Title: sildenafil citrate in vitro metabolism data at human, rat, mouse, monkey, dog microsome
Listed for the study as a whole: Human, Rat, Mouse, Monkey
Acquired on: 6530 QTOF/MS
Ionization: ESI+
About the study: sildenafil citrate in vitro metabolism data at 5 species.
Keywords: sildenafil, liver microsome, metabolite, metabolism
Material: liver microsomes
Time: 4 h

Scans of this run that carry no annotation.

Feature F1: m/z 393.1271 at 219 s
VS [over 50%]: 136.060. S [15 to 50%]: 108.045 121.077 202.912 276.926 281.105 292.844 302.048. M [4 to 15%]: 150.005 150.051 217.900 224.884 229.868 246.057 250.084 282.878 287.818 304.905 311.067 328.061 329.083 344.868.

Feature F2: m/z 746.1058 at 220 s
VS [over 50%]: 302.044. S [15 to 50%]: 136.061 150.055 303.049 320.056. M [4 to 15%]: 137.069 178.083 277.070 312.047 321.062 330.067 400.018 401.021 410.023 496.035. W [up to 4%]: 138.059 176.999 204.055 276.060 461.098 586.045 594.010.

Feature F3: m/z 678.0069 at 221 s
VS [over 50%]: 137.062 235.014 251.973 330.937 351.980 370.007. S [15 to 50%]: 174.013 183.150 214.073 216.917 266.121 308.905 312.047 368.000 420.835 447.960 448.164 470.708 520.779 522.681 544.719 620.711.

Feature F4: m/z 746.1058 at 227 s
VS [over 50%]: 302.043. S [15 to 50%]: 136.062 150.058 320.057. M [4 to 15%]: 108.047 151.058 178.089 204.065 222.078 276.063 303.051 304.048 321.047 322.063 336.046 400.016 410.027 428.040 576.019 594.017. W [up to 4%]: 277.074 515.071.

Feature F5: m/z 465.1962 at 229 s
VS [over 50%]: 281.106 310.141 390.129. S [15 to 50%]: 121.025 136.063 171.068 180.973 255.089 265.100 280.094 282.113 283.120 297.097 311.144 313.087 329.073 362.097 375.112. M [4 to 15%]: 152.905 193.951 297.127 416.139.

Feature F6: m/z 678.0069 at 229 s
VS [over 50%]: 108.053 134.982 136.058 312.056 350.010 436.388. S [15 to 50%]: 120.083 232.082 299.884 300.886 312.904 312.943 330.931 332.954 368.020 402.807 404.309 410.889 439.904 447.987 494.760 516.769.

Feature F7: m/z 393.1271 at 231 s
VS [over 50%]: 136.057. S [15 to 50%]: 101.075 108.043 202.918 216.897 220.917 232.874 254.099 302.047. M [4 to 15%]: 162.061 200.915 207.077 214.861 215.863 228.077 244.923 280.094 283.111 297.056 304.055 312.070 324.030.

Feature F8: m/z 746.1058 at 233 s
VS [over 50%]: 302.043. S [15 to 50%]: 108.046 136.062 150.054 303.048 320.057 602.109. M [4 to 15%]: 109.048 124.043 131.048 160.079 165.064 178.081 204.064 221.060 276.061 312.045 330.060 397.994 400.016 428.050 516.069.

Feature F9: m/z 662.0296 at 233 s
VS [over 50%]: 136.063 312.047 314.976 402.161 431.997 451.984. S [15 to 50%]: 120.967 129.109 189.123 254.066 266.168 274.937 296.953 302.047 315.962 316.942 331.054 335.038 394.917 420.927 422.981 535.762.

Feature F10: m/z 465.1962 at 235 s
VS [over 50%]: 253.105 281.103 297.101. S [15 to 50%]: 136.064 162.063 232.872 254.101 265.115 282.117 283.114 309.145 310.141 322.797 374.099 375.127 390.162 434.135. M [4 to 15%]: 200.917 266.082 280.084 290.885 390.106.

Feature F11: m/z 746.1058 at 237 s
VS [over 50%]: 302.047. S [15 to 50%]: 136.062 150.055 303.050 320.059. M [4 to 15%]: 108.044 126.056 151.067 194.081 214.116 276.058 284.031 321.065 330.061 400.026 410.028 496.043 577.009 594.028. W [up to 4%]: 196.102 277.069 312.055.

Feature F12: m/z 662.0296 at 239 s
VS [over 50%]: 136.062 200.933 300.878 314.960 330.049 332.966 334.030. S [15 to 50%]: 119.037 120.971 176.988 182.923 216.987 296.946 298.901 299.961 315.978 334.902 348.907 394.922 414.995 452.012 495.688.

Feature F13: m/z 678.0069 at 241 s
VS [over 50%]: 312.050 350.014. S [15 to 50%]: 136.065 168.076 250.096 298.024 313.935 330.929 349.104 358.945 417.944 447.987 479.223 488.853 520.964. M [4 to 15%]: 221.211 324.890 465.100 473.806 506.430 523.712 576.562.

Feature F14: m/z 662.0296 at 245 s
VS [over 50%]: 136.061 312.058 314.969. S [15 to 50%]: 104.109 200.931 206.963 244.086 266.950 297.948 334.034 334.904 372.025 414.051 418.905 426.040 433.984 452.001 464.715 495.947 507.704 522.763 524.755.

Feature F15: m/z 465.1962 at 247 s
VS [over 50%]: 136.065 172.935 236.082 237.087 281.109 309.139 329.079 404.120. S [15 to 50%]: 104.060 115.021 124.041 239.052 240.061 240.964 257.905 282.112 286.786 289.721 302.899 331.083 350.873 375.122.

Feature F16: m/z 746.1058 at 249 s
VS [over 50%]: 302.044. S [15 to 50%]: 136.064 150.054 204.062 320.057 400.019. M [4 to 15%]: 108.044 109.049 137.062 151.058 178.001 196.097 241.087 256.957 276.061 303.048 312.042 360.076 382.023 410.025 442.032 594.033.

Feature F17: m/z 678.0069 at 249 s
VS [over 50%]: 136.063 330.940. S [15 to 50%]: 112.086 129.098 136.930 143.118 186.068 234.283 250.086 283.115 312.053 313.098 330.054 332.022 334.958 373.780 400.922 444.803 504.775 512.001 527.612 528.618.

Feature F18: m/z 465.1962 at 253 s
VS [over 50%]: 281.101 283.115 309.140 310.147. S [15 to 50%]: 103.900 120.085 161.057 182.076 204.066 225.086 238.083 238.926 276.098 278.859 282.108 292.130 293.790 297.095 329.069 330.079 337.802 403.821.

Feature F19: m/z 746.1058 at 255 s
VS [over 50%]: 302.047. S [15 to 50%]: 136.062 150.055 284.032 320.052. M [4 to 15%]: 104.050 108.045 176.071 179.089 204.069 221.090 240.095 256.962 258.045 277.063 303.059 312.056 330.060 400.024 402.011 498.791 594.017.

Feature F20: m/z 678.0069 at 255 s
VS [over 50%]: 176.014. S [15 to 50%]: 133.026 136.937 204.063 326.936 330.055 331.940 368.022 417.768 454.947 498.707 500.802 545.095 546.694 561.709 577.879 628.354. M [4 to 15%]: 218.186 312.040 312.893 330.117 342.889.

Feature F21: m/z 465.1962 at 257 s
VS [over 50%]: 281.110 309.135. S [15 to 50%]: 136.061 170.073 210.097 239.101 250.847 253.097 267.078 282.109 283.120 312.110 350.772 360.121 377.115. M [4 to 15%]: 133.057 240.072 254.067 297.100 364.090 443.826 447.184.

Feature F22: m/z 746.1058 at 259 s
VS [over 50%]: 136.063 150.056 302.043. S [15 to 50%]: 108.046 178.085 303.041 320.057. M [4 to 15%]: 160.079 203.076 204.060 240.100 258.061 284.031 312.045 321.072 322.062 400.025 509.022 514.056 576.009 577.010 594.006.

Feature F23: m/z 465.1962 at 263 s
VS [over 50%]: 266.079 281.096 309.130. S [15 to 50%]: 145.049 156.941 158.047 201.915 251.081 270.788 282.876 286.878 297.102 302.861 303.051 329.090 336.854 340.845 356.810 377.108 387.100 392.126 426.955.

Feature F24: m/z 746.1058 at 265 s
VS [over 50%]: 302.048. S [15 to 50%]: 108.044 136.063 150.057 320.057 428.029. M [4 to 15%]: 109.048 124.048 151.050 162.043 193.040 214.080 222.073 303.052 304.040 312.052 321.063 411.018 479.099 558.988 572.684 576.006.

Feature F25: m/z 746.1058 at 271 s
VS [over 50%]: 150.057 302.043. S [15 to 50%]: 108.046 136.061 178.092 303.048 320.059. M [4 to 15%]: 137.063 162.034 176.999 204.065 258.057 276.065 304.033 312.051 344.918 398.007 400.008 428.026 507.998 514.052 594.007.

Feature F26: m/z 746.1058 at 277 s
VS [over 50%]: 302.045. S [15 to 50%]: 136.064 150.055 204.064 320.056. M [4 to 15%]: 108.043 151.060 221.087 265.124 276.073 303.045 304.046 312.055 321.066 330.060 382.004 400.026 410.034 411.027 489.978 534.730 577.829.

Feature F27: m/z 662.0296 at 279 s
VS [over 50%]: 107.008 119.011 233.091 260.962 314.979 431.996. S [15 to 50%]: 136.061 138.067 166.058 191.080 200.933 274.927 296.959 298.916 300.954 335.968 361.066 376.914 401.275 481.135 487.987 531.956.

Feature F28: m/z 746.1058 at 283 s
VS [over 50%]: 302.045. S [15 to 50%]: 108.044 136.061 150.054 320.060. M [4 to 15%]: 119.039 176.073 276.059 294.083 303.053 304.046 312.043 338.020 400.019 410.029 435.089 478.034 514.043 531.159 536.867 575.997 594.038.

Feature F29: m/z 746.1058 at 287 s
VS [over 50%]: 302.048. S [15 to 50%]: 108.047 136.061 150.055 276.069 320.058 331.065. M [4 to 15%]: 109.031 151.056 204.066 294.064 304.039 321.057 373.005 384.773 398.048 401.018 428.034 442.031 489.998 496.030 554.843.

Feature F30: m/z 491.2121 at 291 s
VS [over 50%]: 100.098 473.200. S [15 to 50%]: 281.102 283.114 284.135 297.105 310.146. M [4 to 15%]: 136.060 165.065 216.850 241.081 296.871 298.106 299.096 311.149 324.166 329.069 329.153 334.801 376.121 455.457 474.181.

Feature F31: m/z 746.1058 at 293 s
VS [over 50%]: 302.045. S [15 to 50%]: 136.065 150.052 178.084 204.066 312.049 320.054. M [4 to 15%]: 108.042 161.055 205.073 276.067 277.065 301.049 303.038 321.053 330.052 400.012 479.796 533.751 584.756 664.075. W [up to 4%]: 398.072.

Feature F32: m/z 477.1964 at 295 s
VS [over 50%]: 281.108 310.143. S [15 to 50%]: 111.022 138.066 192.948 237.071 253.108 272.881 280.104 297.096 299.114 311.155 312.154 322.836 342.861 347.073 416.771. M [4 to 15%]: 211.084 283.103 300.119 327.149 350.088.

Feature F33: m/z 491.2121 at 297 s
VS [over 50%]: 100.100 281.108 310.142 473.199. S [15 to 50%]: 282.111 283.122 295.120 297.101 299.114 311.150 375.115 474.199. M [4 to 15%]: 101.105 162.069 253.104 254.084 255.091 284.124 327.149 349.099 374.097 475.213.

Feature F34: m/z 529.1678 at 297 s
VS [over 50%]: 162.090 422.827. S [15 to 50%]: 155.082 186.074 296.869 311.825 324.782 326.916 327.818 365.766 373.758 374.763 391.791 404.793 429.781 452.786 524.751. M [4 to 15%]: 138.873 270.864 329.840 330.799 434.839.

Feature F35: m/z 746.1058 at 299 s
VS [over 50%]: 302.043. S [15 to 50%]: 150.053 320.055. M [4 to 15%]: 108.041 136.059 223.079 258.055 284.029 301.065 312.051 321.058 400.024 401.026 437.084 442.008 476.020 477.982 478.033 489.998 496.025 507.980 576.008.

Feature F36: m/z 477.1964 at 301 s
VS [over 50%]: 281.110 282.114 297.103 310.145. S [15 to 50%]: 174.987 210.167 253.081 256.101 283.125 284.129 294.098 299.116 310.907 311.166 322.162 324.862 343.008 402.830. M [4 to 15%]: 250.075 298.023 396.947 460.207.

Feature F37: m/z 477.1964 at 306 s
VS [over 50%]: 281.103 282.115 283.121 297.102 310.142 375.117 459.183. S [15 to 50%]: 123.051 136.053 162.067 169.074 255.075 265.110 284.127 297.163 299.120 330.073 342.802 342.846 361.860 400.810. M [4 to 15%]: 302.865.

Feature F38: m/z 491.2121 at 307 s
VS [over 50%]: 100.100 310.144 473.199. S [15 to 50%]: 162.067 281.105 282.111 283.122 297.102 311.151 375.114 474.203. M [4 to 15%]: 101.106 253.097 255.089 284.126 295.124 298.105 299.118 309.137 327.147 328.150 475.205.

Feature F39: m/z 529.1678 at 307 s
VS [over 50%]: 136.058. S [15 to 50%]: 108.043 151.053 281.811 283.117 300.908 318.839 340.914 378.979 455.745 466.814 476.730. M [4 to 15%]: 158.994 205.994 265.796 267.035 311.832 333.698 348.299 367.797 380.820 412.864.

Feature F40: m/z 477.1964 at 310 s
VS [over 50%]: 281.106 283.107 310.149. S [15 to 50%]: 100.077 136.062 136.932 209.077 246.811 260.820 278.081 282.106 282.885 284.127 297.094 309.127 311.141 324.129 329.072. M [4 to 15%]: 125.074 254.098 280.086 431.141.

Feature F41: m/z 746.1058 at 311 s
VS [over 50%]: 150.055 302.043. S [15 to 50%]: 108.045 136.061 303.049 312.050 320.056 400.024. M [4 to 15%]: 176.995 276.051 319.080 322.061 338.041 390.754 397.992 428.029 437.108 470.183 490.006 507.996 551.789 624.711.

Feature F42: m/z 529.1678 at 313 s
VS [over 50%]: 404.797 422.820. S [15 to 50%]: 109.027 116.069 218.178 288.849 322.821 380.854 389.791 404.953. M [4 to 15%]: 143.115 169.081 185.859 352.822 365.866 399.740 400.162 406.817 430.785 454.750 463.070 496.563.

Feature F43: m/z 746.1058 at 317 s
VS [over 50%]: 136.062 150.056 302.046 320.053. S [15 to 50%]: 176.990 303.044. M [4 to 15%]: 129.064 151.064 204.065 205.066 223.078 226.160 294.093 312.046 321.051 417.073 428.027 514.457 553.810 557.997 562.724 677.805.

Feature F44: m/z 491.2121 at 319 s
VS [over 50%]: 100.099 281.104 297.098 310.148 473.200. S [15 to 50%]: 101.103 255.093 256.095 262.086 280.100 282.115 283.120 284.118 295.120 309.133 311.147 327.146 474.205. M [4 to 15%]: 253.081 299.109 329.162 375.107.

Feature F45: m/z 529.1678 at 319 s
VS [over 50%]: 136.059 287.936 315.887. S [15 to 50%]: 144.080 260.901 302.044 355.818 391.801. M [4 to 15%]: 116.138 129.099 130.048 186.874 200.917 205.202 240.900 290.883 306.850 333.829 338.842 341.071 391.913 457.275.

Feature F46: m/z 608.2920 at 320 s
VS [over 50%]: 118.086. S [15 to 50%]: 427.861. M [4 to 15%]: 138.055 312.061 317.249 317.952 369.083 390.843 407.151 421.758 432.058 467.964 470.798 475.065 480.753 506.787. W [up to 4%]: 164.031 174.138 278.110 438.661 455.380 487.912.

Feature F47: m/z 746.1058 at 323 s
VS [over 50%]: 302.045. S [15 to 50%]: 150.056 151.060 303.045 320.049. M [4 to 15%]: 108.043 109.045 136.065 148.074 178.074 204.064 221.094 276.058 312.061 400.027 401.010 410.028 490.012 514.761 551.070 631.105 731.102.

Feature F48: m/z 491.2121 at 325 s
VS [over 50%]: 100.099 136.063 297.104 310.144 311.159 473.208. S [15 to 50%]: 137.060 251.100 253.063 265.102 273.826 281.093 283.126 296.116 308.969 324.826 327.141 340.874 376.872 399.211 445.169 476.200.

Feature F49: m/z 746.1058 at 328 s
VS [over 50%]: 302.047. S [15 to 50%]: 150.055 204.069. M [4 to 15%]: 136.058 138.055 176.990 178.087 196.097 258.062 276.065 296.079 303.044 320.058 321.061 400.024 410.031 428.033 482.772 512.875 534.691 594.034. W [up to 4%]: 312.047.

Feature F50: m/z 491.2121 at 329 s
VS [over 50%]: 100.102 309.134 473.206. S [15 to 50%]: 108.071 157.068 197.105 199.111 209.068 214.078 220.910 281.103 282.123 297.096 302.890 310.141 311.141 330.909 334.354 349.083 359.868 368.805. M [4 to 15%]: 239.097.

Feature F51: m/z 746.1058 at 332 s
VS [over 50%]: 150.056 302.040. S [15 to 50%]: 303.043 320.059. M [4 to 15%]: 108.042 124.039 136.057 151.004 179.026 222.081 258.066 313.042 330.054 400.016 508.024 514.061 539.690 547.884 580.664 594.023 626.714 729.107.

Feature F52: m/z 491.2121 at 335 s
VS [over 50%]: 100.098 120.056 136.060 282.782 283.117 297.096. S [15 to 50%]: 137.064 180.064 204.073 205.067 214.098 253.103 266.072 281.108 311.143 324.139 340.025 352.157 376.780 402.835 425.965 475.216.

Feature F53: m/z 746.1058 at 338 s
VS [over 50%]: 302.044. S [15 to 50%]: 108.043 136.060 150.055 178.084 320.051. M [4 to 15%]: 109.047 136.944 137.066 138.055 205.068 277.072 303.034 321.067 351.125 401.019 410.037 428.017 471.975 496.034 564.700 712.047.

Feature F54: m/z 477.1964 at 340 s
VS [over 50%]: 136.063 202.920 216.897 281.104 294.105. S [15 to 50%]: 134.060 199.246 226.101 240.074 254.085 276.099 297.096 298.917 302.859 304.798 308.135 309.137 322.819 322.911 342.824 354.810 382.833.

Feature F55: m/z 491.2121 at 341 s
VS [over 50%]: 100.100. S [15 to 50%]: 281.106 283.113 309.138 310.135 473.198. M [4 to 15%]: 101.106 136.065 172.150 253.098 271.920 278.108 282.103 283.069 295.124 297.113 299.111 311.145 327.139 342.799 388.796 474.214.

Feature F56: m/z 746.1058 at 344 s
VS [over 50%]: 136.061 302.048. S [15 to 50%]: 150.051 303.039. M [4 to 15%]: 108.041 137.061 273.007 276.070 320.059 330.067 410.033 446.909 480.033 502.755 560.718 563.840 586.025 649.116 659.729 670.691 712.007 729.103.

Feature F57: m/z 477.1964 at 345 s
VS [over 50%]: 155.057 253.112 262.919 281.106 309.137 310.140. S [15 to 50%]: 167.080 186.054 218.993 239.137 240.091 241.080 256.885 269.813 280.095 283.107 291.867 303.100 329.065 384.820 402.821 460.159.

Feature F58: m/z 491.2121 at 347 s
VS [over 50%]: 100.100. S [15 to 50%]: 101.105 280.096 281.106 309.137 310.147. M [4 to 15%]: 107.061 136.070 152.057 169.064 253.073 282.107 283.118 292.125 295.121 311.152 312.142 347.078 374.090 375.121 377.132 473.210.

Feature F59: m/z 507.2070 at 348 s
VS [over 50%]: 136.064. S [15 to 50%]: 100.094 227.098 281.130 310.142 327.147 328.153 402.128 420.137 502.767. M [4 to 15%]: 105.072 253.074 283.112 286.075 297.136 298.094 303.946 324.830 329.081 363.063 376.105 412.824.

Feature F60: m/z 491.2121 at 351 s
VS [over 50%]: 100.100 281.104. S [15 to 50%]: 309.137 473.201. M [4 to 15%]: 107.049 113.115 236.082 238.094 253.099 266.081 280.089 282.108 283.121 286.794 295.115 298.096 310.142 311.148 312.159 318.834 346.073 375.105.

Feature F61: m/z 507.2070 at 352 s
VS [over 50%]: 100.095 136.059 158.091 328.150 402.122 420.145. S [15 to 50%]: 101.070 103.079 159.071 205.054 232.079 241.114 281.104 283.111 301.053 309.142 310.140 311.136 314.133 329.176 341.159 421.142.

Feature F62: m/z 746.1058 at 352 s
VS [over 50%]: 302.044 320.061. S [15 to 50%]: 150.056 176.072 177.998 247.087. M [4 to 15%]: 108.041 136.065 137.059 162.033 205.070 258.048 303.041 319.073 321.046 398.060 428.031 492.894 517.960 593.805 594.023 729.069.

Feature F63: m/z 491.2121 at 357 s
VS [over 50%]: 100.101. S [15 to 50%]: 136.055 219.116 227.096 247.904 265.099 280.100 281.099 296.109 309.139 346.786 375.121 377.128 408.184 473.196. M [4 to 15%]: 223.015 267.130 268.128 297.097 310.144 330.841 337.827.
